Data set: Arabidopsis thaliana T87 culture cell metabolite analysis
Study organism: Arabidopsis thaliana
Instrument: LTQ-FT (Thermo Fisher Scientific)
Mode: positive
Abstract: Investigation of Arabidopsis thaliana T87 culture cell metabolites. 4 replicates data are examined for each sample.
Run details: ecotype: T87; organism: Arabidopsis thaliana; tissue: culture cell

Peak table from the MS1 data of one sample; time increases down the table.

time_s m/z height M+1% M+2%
1903 987.686 1.1e5 - -
1903 1034.717 8.0e4 - -
1903 944.698 7.0e4 - -
1903 987.642 6.7e4 - -
1904 987.512 1.1e5 - -
1904 1086.355 8.8e4 - -
1904 1143.424 8.0e4 - -
1904 869.204 7.3e4 - -
1905 987.823 8.8e4 - -
1905 944.830 8.1e4 - -
1905 1086.153 6.6e4 72 -
1906 905.172 7.2e4 - -
1908 987.958 7.7e4 - -
1908 1086.403 6.4e4 - -
1909 1143.262 7.4e4 - -
1912 1034.480 1.1e5 - -
1913 835.922 6.7e4 - -
1914 987.458 6.6e4 - -
1915 987.734 8.0e4 - -
1917 987.823 5.9e4 - -
1918 944.786 8.0e4 - -
1920 1086.454 7.1e4 - -
1920 905.543 5.9e4 - -
1921 905.294 1.0e5 - -
1921 1089.453 8.9e4 - -
1921 987.685 8.4e4 - -
1922 1086.202 8.1e4 - -
1922 1035.529 6.3e4 - -
1923 869.203 6.8e4 - -
1926 905.504 8.2e4 - -
1927 944.873 9.8e4 - -
1927 1086.255 5.8e4 - -
1927 1086.104 5.7e4 - -
1929 869.243 6.0e4 - -
1930 944.742 6.4e4 - -
1931 1086.154 6.5e4 - -
1932 1034.623 8.3e4 - -
1937 944.786 5.4e4 - -
1941 905.382 6.7e4 - -
1944 294.264 1.1e5 - -
1944 1086.353 6.1e4 - -
1945 1034.480 6.7e4 - -
1946 987.595 8.1e4 - -
1947 905.544 7.7e4 - -
1948 1034.765 5.5e4 - -
1949 987.731 6.9e4 - -
1951 1034.671 8.8e4 - -
1951 905.625 7.5e4 - -
1951 905.463 5.8e4 - -
1951 1086.304 5.6e4 - -
1956 987.601 9.2e4 - -
1957 987.686 7.8e4 - -
1958 944.702 1.1e5 - -
1958 906.087 6.6e4 - -
1959 1086.602 5.7e4 - -
1962 944.740 6.2e4 - -
1964 987.409 6.0e4 127 -
1966 1034.574 6.1e4 - -
1967 1086.151 7.8e4 - -
1967 987.502 5.6e4 - -
1968 944.873 9.6e4 - -
1971 1086.458 7.2e4 - -
1972 1086.351 6.7e4 - -
1972 905.462 6.1e4 - -
1975 294.264 1.1e5 - -
1976 889.399 8.3e4 - -
1978 987.823 8.9e4 - -
1979 987.773 6.9e4 - -
1979 1034.721 6.2e4 - -
1980 1034.623 8.0e4 42 -
1984 1086.299 5.9e4 - -
1984 1143.424 5.7e4 - -
1985 1086.155 5.6e4 - -
1991 1086.255 5.7e4 - -
1994 1034.625 6.2e4 - -
2008 944.700 5.9e4 - -
2009 905.503 6.6e4 - -
2011 987.454 6.1e4 - -
2011 987.729 5.7e4 - -
2011 1086.151 5.6e4 - -
2013 1086.454 8.8e4 - -
2013 1086.404 6.1e4 - -
2018 944.822 8.0e4 - -
2018 944.658 5.7e4 - -
2020 1034.529 5.6e4 - -
2023 987.824 5.7e4 - -
2031 907.458 6.3e4 - -
2035 905.337 6.2e4 - -
2038 905.419 5.4e4 - -
2063 987.547 6.0e4 66 -
2205 666.370 8.3e4 46 8
2206 649.344 6.6e4 45 -
2206 671.326 5.6e4 30 -
2224 294.264 7.0e4 - -
2253 294.264 6.5e4 - -
2262 294.264 6.5e4 - -
2265 294.264 6.8e4 - -
2295 294.264 6.6e4 - -
2309 294.264 6.1e4 - -
2318 294.264 6.8e4 13 -
2322 294.264 5.8e4 - -
2333 294.264 5.5e4 - -
2350 675.268 1.0e5 44 12
2350 294.264 6.3e4 13 -
2402 294.264 6.2e4 - -
2415 294.264 5.7e4 - -
2427 699.357 5.6e5 39 -
2427 699.337 7.2e4 - -
2428 685.386 9.5e4 - -
2428 1035.536 9.0e4 - -
2429 1375.729 5.5e5 - -
2429 1370.690 8.0e4 - -
2429 1378.737 7.0e4 27 -
2429 687.864 6.0e4 28 -
2429 329.681 5.8e4 54 -
2430 677.376 3.1e6 36 7
2431 659.365 9.0e5 35 9
2431 497.312 2.8e5 23 -
2431 722.433 2.8e5 39 10
2431 338.688 2.7e5 32 -
2431 515.322 1.9e5 31 -
2431 659.346 1.2e5 28 -
2431 338.684 1.1e5 36 -
2431 694.415 9.9e4 - -
2431 1372.704 7.7e4 130 -
2431 695.385 7.6e4 - -
2431 329.683 7.2e4 43 -
2431 701.363 6.6e4 - -
2432 1353.747 1.6e6 73 32
2432 676.872 1.6e5 29 -
2432 676.884 8.1e4 21 -
2432 338.683 7.8e4 52 -
2432 1398.805 7.4e4 58 -
2432 1001.481 6.6e4 55 -
2433 694.402 1.6e6 35 8
2433 1335.737 3.8e5 81 36
2433 353.269 1.7e5 27 -
2433 839.428 1.3e5 44 19
2433 821.418 9.9e4 43 -
2433 1370.773 9.4e5 77 36
2433 694.382 2.0e5 - -
2433 347.201 1.4e5 33 -
2433 1371.694 7.5e4 - -
2433 685.888 6.8e4 51 -
2433 347.198 6.1e4 37 -
2434 1034.532 1.1e5 92 -
2435 1376.732 4.4e5 44 -
2435 1370.822 5.6e4 72 33
2437 696.349 9.9e4 57 -
2444 249.206 5.5e4 16 -
2444 294.264 1.1e5 20 -
2471 675.357 6.1e4 42 -
2472 653.376 8.8e4 34 -
2472 670.402 8.0e4 35 -
2474 1346.774 6.5e4 63 28
2475 1351.730 6.0e4 69 -
2477 700.361 2.5e5 - -
2477 696.408 1.2e5 26 -
2477 696.349 8.0e4 70 -
2477 1378.738 5.5e4 - -
2477 349.679 5.4e4 37 -
2478 338.687 1.4e5 21 -
2478 1034.532 6.4e4 128 -
2478 1373.222 5.5e4 47 -
2479 677.376 1.6e6 35 8
2479 1376.732 3.3e5 - -
2479 660.369 6.5e4 - -
2479 338.684 6.1e4 52 -
2480 1353.747 1.2e6 71 34
2480 1370.774 6.6e5 73 36
2480 676.872 1.2e5 28 -
2480 685.386 6.7e4 74 -
2481 722.434 1.9e5 39 10
2482 515.322 2.4e5 30 -
2482 1163.660 1.7e5 59 21
2482 1377.736 1.5e5 - -
2482 1353.666 1.0e5 77 27
2482 694.402 1.5e6 36 -
2482 699.357 7.0e5 - -
2482 1375.729 4.4e5 - -
2482 659.365 1.5e5 - -
2482 347.201 1.3e5 35 -
2482 353.269 1.3e5 29 -
2482 504.318 1.2e5 26 -
2482 338.688 1.2e5 - -
2482 699.337 9.2e4 - -
2482 469.280 8.9e4 20 -
2482 1373.783 7.4e4 41 -
2482 678.360 6.9e4 - -
2482 487.291 6.6e4 - -
2482 701.364 5.7e4 16 -
2483 1185.643 1.5e5 63 26
2483 1180.688 1.3e5 62 -
2483 338.690 7.2e4 - -
2483 1370.690 5.5e4 - -
2493 432.239 7.6e4 - -
2521 504.317 1.6e5 27 -
2521 509.273 1.0e5 30 6
2521 487.291 7.9e4 30 -
2522 995.556 5.7e4 50 20
